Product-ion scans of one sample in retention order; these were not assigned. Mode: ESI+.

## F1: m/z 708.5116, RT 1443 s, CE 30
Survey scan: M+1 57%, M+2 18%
Mass	abundance (%)
413.3326	36
495.2644	89
551.3302	97
607.3933	100

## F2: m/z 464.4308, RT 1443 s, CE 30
Mass	abundance (%)
74.0963	100
88.1121	11
231.8873	7
259.0960	8

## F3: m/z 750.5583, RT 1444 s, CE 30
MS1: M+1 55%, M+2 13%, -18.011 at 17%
Mass	abundance (%)
88.1119	100
404.1368	3
503.8460	2
552.9129	2
554.5715	3

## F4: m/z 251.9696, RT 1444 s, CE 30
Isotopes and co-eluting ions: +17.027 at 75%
Mass	abundance (%)
87.8805	14
100.1399	16
102.1276	100
192.0252	16
196.0094	17
212.0339	19

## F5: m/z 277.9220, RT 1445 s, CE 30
Mass	abundance (%)
69.0677	18
90.0315	18
107.9662	100
146.1539	26
260.7361	18
273.0239	23

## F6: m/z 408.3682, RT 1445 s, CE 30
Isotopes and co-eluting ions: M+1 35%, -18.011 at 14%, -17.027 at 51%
Mass	abundance (%)
50.8609	96
57.6574	100
135.5166	91

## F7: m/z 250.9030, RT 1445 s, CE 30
Mass	abundance (%)
80.9481	27
84.0536	20
107.9666	28
118.1227	62
119.1261	32
132.1387	100
133.1419	77
134.9128	24

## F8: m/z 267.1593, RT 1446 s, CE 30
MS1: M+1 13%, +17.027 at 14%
Mass	abundance (%)
77.0542	99
105.1046	94
120.0959	82
142.1231	100
192.0098	82
262.1862	81

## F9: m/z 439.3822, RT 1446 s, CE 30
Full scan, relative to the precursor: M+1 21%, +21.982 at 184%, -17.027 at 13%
Mass	abundance (%)
57.8424	100
58.0630	88
76.1841	98
101.7776	96
110.0841	92

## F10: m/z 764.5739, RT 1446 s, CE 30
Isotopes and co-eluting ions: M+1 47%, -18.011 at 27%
Mass	abundance (%)
102.1275	100
142.0646	3
219.9032	3
547.3078	3

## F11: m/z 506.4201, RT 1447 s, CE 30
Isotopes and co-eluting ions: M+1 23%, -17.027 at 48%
Mass	abundance (%)
66.9976	62
77.1227	56
88.1121	100
159.5566	62

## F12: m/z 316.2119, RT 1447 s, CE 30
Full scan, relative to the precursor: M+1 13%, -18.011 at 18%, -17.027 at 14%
Mass	abundance (%)
116.0781	51
134.8912	56
216.1242	65
269.8085	61
316.2142	100

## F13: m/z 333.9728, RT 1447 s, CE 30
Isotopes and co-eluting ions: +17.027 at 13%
Mass	abundance (%)
50.5217	48
60.7147	43
63.4646	54
73.3915	45
78.4315	47
104.9922	100
214.9536	39
287.8860	42

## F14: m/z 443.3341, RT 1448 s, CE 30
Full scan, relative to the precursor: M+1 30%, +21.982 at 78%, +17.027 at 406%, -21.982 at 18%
Mass	abundance (%)
50.7955	16
113.1300	16
192.6712	16
377.1171	18
443.3320	100

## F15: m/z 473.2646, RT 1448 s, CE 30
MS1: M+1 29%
Mass	abundance (%)
59.0602	100
69.9413	19
109.8766	17
244.0709	23

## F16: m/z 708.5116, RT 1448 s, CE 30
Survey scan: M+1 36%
Mass	abundance (%)
192.1770	33
235.8767	29
311.2384	30
317.8821	32
495.2708	77
551.3292	100
607.3885	69
633.0789	33
663.4625	43

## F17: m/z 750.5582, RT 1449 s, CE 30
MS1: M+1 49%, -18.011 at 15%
Mass	abundance (%)
88.1119	100
106.0283	2
176.2762	2
499.9194	2

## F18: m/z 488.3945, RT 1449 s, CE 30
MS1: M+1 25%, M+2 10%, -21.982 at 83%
Mass	abundance (%)
81.0267	100
88.1125	89
185.0680	97
350.7910	77
435.0791	90

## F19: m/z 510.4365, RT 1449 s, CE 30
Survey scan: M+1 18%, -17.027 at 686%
Mass	abundance (%)
76.0759	78
88.1126	93
133.0858	100
148.1216	92
157.8221	79
255.2750	89
283.1758	97
324.1167	84
363.0589	92
480.9768	87

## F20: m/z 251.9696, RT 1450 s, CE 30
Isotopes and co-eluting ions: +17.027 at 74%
Mass	abundance (%)
71.3664	17
83.4763	17
98.8876	16
102.1275	100
137.1597	16
206.4244	18

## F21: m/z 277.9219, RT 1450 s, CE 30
Mass	abundance (%)
64.9682	25
102.8899	23
107.9668	100
116.0445	28
132.1380	38
157.1021	28

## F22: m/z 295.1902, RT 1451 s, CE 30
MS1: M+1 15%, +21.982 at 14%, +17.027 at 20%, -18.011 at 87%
Mass	abundance (%)
51.4829	91
66.6979	97
75.1703	100
108.3455	96
180.3205	96

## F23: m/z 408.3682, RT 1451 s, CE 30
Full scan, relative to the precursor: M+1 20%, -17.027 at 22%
Mass	abundance (%)
106.9782	80
160.1029	75
195.1256	100
265.7174	91

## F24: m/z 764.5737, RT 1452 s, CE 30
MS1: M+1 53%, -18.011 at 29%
Mass	abundance (%)
90.9824	3
98.1201	3
102.1275	100
239.1562	3
296.7585	3

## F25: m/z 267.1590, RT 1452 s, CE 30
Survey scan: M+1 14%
Mass	abundance (%)
56.2338	83
56.4886	100
63.3122	90
74.1269	98
89.8147	81
142.8581	87

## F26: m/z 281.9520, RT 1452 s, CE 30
Mass	abundance (%)
85.9000	37
104.9924	100
121.0327	39
212.0510	33

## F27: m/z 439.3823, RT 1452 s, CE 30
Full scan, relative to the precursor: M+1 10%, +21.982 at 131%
Mass	abundance (%)
71.0294	88
78.9149	89
89.0594	82
185.9717	100

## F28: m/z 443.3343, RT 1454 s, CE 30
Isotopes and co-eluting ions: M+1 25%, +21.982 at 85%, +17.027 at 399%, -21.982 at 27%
Mass	abundance (%)
83.5836	20
95.7116	17
98.3794	17
122.5223	21
231.5961	18
330.7838	20
378.8191	18
443.3356	100

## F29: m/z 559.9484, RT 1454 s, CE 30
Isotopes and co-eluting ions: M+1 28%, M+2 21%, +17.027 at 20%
Mass	abundance (%)
74.9289	48
81.8110	49
137.6705	46
543.9069	100

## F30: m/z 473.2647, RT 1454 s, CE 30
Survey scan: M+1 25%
Mass	abundance (%)
59.0602	100
78.0560	27
135.9488	30
320.8566	24
387.1873	26

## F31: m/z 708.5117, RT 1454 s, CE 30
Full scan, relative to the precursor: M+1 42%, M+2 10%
Mass	abundance (%)
214.8026	36
270.0070	32
346.0605	35
495.2702	91
551.3261	100
607.3945	91

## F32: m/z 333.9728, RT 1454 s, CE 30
Mass	abundance (%)
56.3701	72
67.4164	70
139.5098	75
145.8652	100
177.4773	86
186.6231	74
215.6515	72
240.3519	94
314.1527	73

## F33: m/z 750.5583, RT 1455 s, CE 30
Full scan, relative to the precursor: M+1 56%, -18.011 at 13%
Mass	abundance (%)
88.1119	100
234.9791	2
312.1115	2
319.3369	2

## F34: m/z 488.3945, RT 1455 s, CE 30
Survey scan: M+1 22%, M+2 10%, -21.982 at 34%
Mass	abundance (%)
75.9881	96
218.1484	96
386.0793	100

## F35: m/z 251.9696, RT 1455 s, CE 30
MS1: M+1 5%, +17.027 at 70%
Mass	abundance (%)
74.8535	16
75.5157	15
88.1122	16
102.1276	100
244.1278	19

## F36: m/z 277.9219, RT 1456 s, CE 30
Mass	abundance (%)
65.9267	28
107.9670	100
124.9978	29
146.1536	36
181.0608	27
211.2245	31

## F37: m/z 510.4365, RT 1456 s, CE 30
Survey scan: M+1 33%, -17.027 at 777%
Mass	abundance (%)
78.9327	90
83.0506	92
100.0734	100
432.0976	89

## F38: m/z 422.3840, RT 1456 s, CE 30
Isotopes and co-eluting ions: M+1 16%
Mass	abundance (%)
50.6836	99
137.8941	100
191.1056	98
259.4814	83

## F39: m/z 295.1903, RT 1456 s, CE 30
Mass	abundance (%)
58.2296	87
76.4681	100
98.0024	88
225.5401	88

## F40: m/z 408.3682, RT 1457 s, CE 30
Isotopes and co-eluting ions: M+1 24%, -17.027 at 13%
Mass	abundance (%)
62.2771	73
90.6428	77
139.5256	76
251.2296	100

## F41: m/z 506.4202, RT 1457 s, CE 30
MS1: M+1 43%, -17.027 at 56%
Mass	abundance (%)
56.6966	71
70.2037	68
76.4950	74
80.5730	78
88.1121	100
145.7026	80
176.5717	68
180.3987	71
194.6863	89
271.4698	87

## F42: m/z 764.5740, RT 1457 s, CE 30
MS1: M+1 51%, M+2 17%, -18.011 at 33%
Mass	abundance (%)
102.1276	100

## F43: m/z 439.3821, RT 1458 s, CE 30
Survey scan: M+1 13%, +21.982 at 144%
Mass	abundance (%)
88.1111	95
107.9679	93
213.9121	86
265.8336	100

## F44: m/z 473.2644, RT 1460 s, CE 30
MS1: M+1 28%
Mass	abundance (%)
59.0602	100
61.6372	19
91.6015	19
114.3227	20
312.8766	20

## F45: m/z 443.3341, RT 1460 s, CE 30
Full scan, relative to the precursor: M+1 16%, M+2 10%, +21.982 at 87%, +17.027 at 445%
Mass	abundance (%)
59.8539	19
60.6505	19
91.3092	18
103.3248	17
113.5620	18
124.2906	19
310.4766	16
443.3315	100

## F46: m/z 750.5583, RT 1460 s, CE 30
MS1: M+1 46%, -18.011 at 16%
Mass	abundance (%)
88.1119	100
154.2106	3
300.0379	2
399.5372	2

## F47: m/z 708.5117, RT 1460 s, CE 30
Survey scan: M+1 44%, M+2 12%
Mass	abundance (%)
125.9872	31
125.9997	30
339.9759	31
495.2677	100
551.3279	85
607.3900	66

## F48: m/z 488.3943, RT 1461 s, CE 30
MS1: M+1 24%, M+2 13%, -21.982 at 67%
Mass	abundance (%)
88.1120	100
164.9985	82
267.9664	76

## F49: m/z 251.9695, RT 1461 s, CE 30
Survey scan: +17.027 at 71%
Mass	abundance (%)
102.1275	100
105.5619	24
115.7801	24
157.2232	23
166.0593	25

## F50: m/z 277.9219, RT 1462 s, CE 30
Mass	abundance (%)
107.9669	100
123.8979	23
140.8150	22
146.1540	26
158.1516	20
192.0251	21
258.2326	25

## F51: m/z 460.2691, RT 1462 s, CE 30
Mass	abundance (%)
79.9374	23
79.9905	19
119.0859	67
135.0813	26
159.0650	100
282.8567	18
288.8156	20
383.3166	68

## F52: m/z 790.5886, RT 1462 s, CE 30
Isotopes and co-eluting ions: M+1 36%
Mass	abundance (%)
88.2329	39
89.0597	100
133.0857	46
522.6688	39

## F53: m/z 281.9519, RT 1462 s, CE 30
Mass	abundance (%)
54.4945	64
64.9175	62
104.9921	100
172.9971	62

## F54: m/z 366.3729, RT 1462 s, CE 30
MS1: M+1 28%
Mass	abundance (%)
113.1518	49
284.2934	55
355.6610	53
366.3753	100

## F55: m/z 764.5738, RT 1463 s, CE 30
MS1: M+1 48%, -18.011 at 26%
Mass	abundance (%)
102.1276	100

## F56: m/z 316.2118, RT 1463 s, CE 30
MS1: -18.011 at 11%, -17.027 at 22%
Mass	abundance (%)
58.6644	100
64.5483	81
116.0782	76
141.2643	69
215.3349	82

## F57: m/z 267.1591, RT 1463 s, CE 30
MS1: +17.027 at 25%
Mass	abundance (%)
69.6529	94
86.9087	100
167.2836	100
216.0467	91

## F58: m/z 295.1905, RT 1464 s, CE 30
Mass	abundance (%)
71.4645	100
97.7731	79
118.7286	94
126.6706	82
208.7034	85
243.2911	80

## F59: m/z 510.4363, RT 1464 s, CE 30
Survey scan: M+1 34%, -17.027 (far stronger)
Mass	abundance (%)
56.2909	99
85.8047	100

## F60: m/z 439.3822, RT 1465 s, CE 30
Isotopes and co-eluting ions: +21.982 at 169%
Mass	abundance (%)
84.0992	100
110.1482	98
123.8708	96
133.0864	92

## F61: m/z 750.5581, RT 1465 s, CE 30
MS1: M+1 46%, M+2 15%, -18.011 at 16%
Mass	abundance (%)
88.1119	100
272.9919	2

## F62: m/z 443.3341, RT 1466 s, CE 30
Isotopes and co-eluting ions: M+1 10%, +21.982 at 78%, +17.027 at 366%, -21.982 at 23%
Mass	abundance (%)
53.9655	15
82.1108	17
181.0037	18
276.9816	18
443.3317	100

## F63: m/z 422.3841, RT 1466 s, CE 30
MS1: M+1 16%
Mass	abundance (%)
58.6474	94
85.1169	100

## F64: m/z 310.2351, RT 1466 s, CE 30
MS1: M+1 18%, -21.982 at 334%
Mass	abundance (%)
88.6739	36
167.4241	40
310.2372	100

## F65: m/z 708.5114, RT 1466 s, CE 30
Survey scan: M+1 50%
Mass	abundance (%)
89.0754	28
129.8796	27
156.0638	26
205.9548	25
223.1678	28
330.6902	30
495.2682	61
551.3336	100
607.3978	62

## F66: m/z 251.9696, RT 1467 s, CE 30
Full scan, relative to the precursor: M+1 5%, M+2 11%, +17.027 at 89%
Mass	abundance (%)
102.1279	100
118.1228	16
140.9631	16
238.8613	14

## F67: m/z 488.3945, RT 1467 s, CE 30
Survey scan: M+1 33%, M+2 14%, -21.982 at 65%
Mass	abundance (%)
56.7004	100
77.2829	72
84.2892	76
164.9816	85
264.5683	80

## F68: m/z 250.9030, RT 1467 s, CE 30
Mass	abundance (%)
80.9484	22
107.9669	27
118.1231	34
119.1255	19
132.1379	100
133.1419	54

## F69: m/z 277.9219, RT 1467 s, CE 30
Mass	abundance (%)
62.6152	22
76.3139	25
78.3643	21
78.7866	20
107.9668	100
146.1546	25
174.6859	22
182.0947	22

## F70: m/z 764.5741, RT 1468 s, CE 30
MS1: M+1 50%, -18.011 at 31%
Mass	abundance (%)
102.1276	100

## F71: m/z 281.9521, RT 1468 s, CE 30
Mass	abundance (%)
86.0446	39
89.0009	42
104.9923	100
180.7950	39

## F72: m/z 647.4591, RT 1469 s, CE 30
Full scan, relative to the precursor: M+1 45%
Mass	abundance (%)
182.0589	20
228.0729	23
404.4685	20
409.4182	26
647.4520	100

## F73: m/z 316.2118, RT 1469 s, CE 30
Mass	abundance (%)
52.2012	68
79.3699	60
81.7326	65
102.0914	100
155.7929	60
165.7060	61

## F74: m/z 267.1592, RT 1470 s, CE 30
Mass	abundance (%)
64.1291	100
117.7362	100

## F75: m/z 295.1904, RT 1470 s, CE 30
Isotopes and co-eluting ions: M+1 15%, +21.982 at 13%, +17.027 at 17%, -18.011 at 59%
Mass	abundance (%)
72.4376	87
75.0023	88
103.2489	84
167.5884	98
203.2651	100
275.1775	86

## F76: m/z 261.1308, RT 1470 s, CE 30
Mass	abundance (%)
72.3434	63
129.0787	73
203.9308	64
261.1291	100

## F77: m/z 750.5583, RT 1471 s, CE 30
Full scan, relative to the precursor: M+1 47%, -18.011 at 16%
Mass	abundance (%)
88.1120	100
127.1362	2
263.9119	2
285.0518	3
402.3901	2
445.8468	3
489.9053	2

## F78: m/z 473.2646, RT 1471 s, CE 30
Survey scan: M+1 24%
Mass	abundance (%)
59.0603	100
128.9883	26
282.1739	23

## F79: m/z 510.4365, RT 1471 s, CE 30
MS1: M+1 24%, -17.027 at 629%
Mass	abundance (%)
59.6142	100
102.3905	89
110.7237	93
113.9882	99
152.9288	86
219.1332	83

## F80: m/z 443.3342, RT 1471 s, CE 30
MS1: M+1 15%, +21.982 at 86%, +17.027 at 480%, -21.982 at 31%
Mass	abundance (%)
56.3277	20
67.2594	15
127.7906	17
161.2716	16
443.3352	100

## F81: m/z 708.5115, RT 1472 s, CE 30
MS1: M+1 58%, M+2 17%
Mass	abundance (%)
209.2257	23
495.2664	100
551.3301	63
607.3898	61
663.4506	37

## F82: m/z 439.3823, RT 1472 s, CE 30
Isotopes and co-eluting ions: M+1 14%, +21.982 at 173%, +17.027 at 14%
Mass	abundance (%)
61.6185	88
70.3821	90
89.9401	100
97.6830	78
98.2143	96
239.1492	96
281.5613	89
304.5742	90

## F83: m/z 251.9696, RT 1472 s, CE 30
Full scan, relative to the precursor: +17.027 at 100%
Mass	abundance (%)
50.2454	20
70.5001	21
72.2028	19
102.1275	100
165.3963	20

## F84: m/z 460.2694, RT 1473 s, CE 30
Mass	abundance (%)
119.0854	46
150.8913	18
159.0655	100
274.7389	14
383.3164	63
430.7043	17

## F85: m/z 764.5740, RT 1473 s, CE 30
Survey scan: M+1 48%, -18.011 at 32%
Mass	abundance (%)
102.1277	100

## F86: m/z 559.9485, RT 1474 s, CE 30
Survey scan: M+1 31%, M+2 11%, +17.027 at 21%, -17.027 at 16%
Mass	abundance (%)
70.5285	44
71.2462	37
74.7068	41
543.9084	100

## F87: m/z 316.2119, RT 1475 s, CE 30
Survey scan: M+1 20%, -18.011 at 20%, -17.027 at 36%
Mass	abundance (%)
73.1068	78
91.9187	88
114.0792	86
137.1193	85
187.1934	85
196.9073	100

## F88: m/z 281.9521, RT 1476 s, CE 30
Mass	abundance (%)
63.0958	52
82.1957	51
104.9922	100
220.5067	52

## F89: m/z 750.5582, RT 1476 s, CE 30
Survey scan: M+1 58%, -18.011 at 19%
Mass	abundance (%)
88.1120	100
191.8699	2
196.2406	2
331.7523	2

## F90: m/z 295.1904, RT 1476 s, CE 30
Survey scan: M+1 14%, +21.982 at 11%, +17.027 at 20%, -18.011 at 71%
Mass	abundance (%)
52.9433	99
63.9525	92
88.0906	87
163.8136	92
181.1745	92
206.0376	100
263.7979	87

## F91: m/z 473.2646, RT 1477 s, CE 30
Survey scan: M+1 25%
Mass	abundance (%)
59.0603	100
166.8554	22
182.9714	23
380.2827	22
381.7531	31

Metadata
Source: Caenorhabditis elegans
Mass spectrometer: Thermo Orbitrap ID-X Tribrid
This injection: time: day 1 adult; medium: NGM plates with OP50, 51 mM NaCl; genotype: osm-8(dr170) mutant; method: positive mode lipidomics, C18; material: whole worms (day 1 adults); chromatography: Reversed phase; Thermo Accucore Vanquish C18+ UHPLC (100 x 2.1mm, 1.5um)
Title: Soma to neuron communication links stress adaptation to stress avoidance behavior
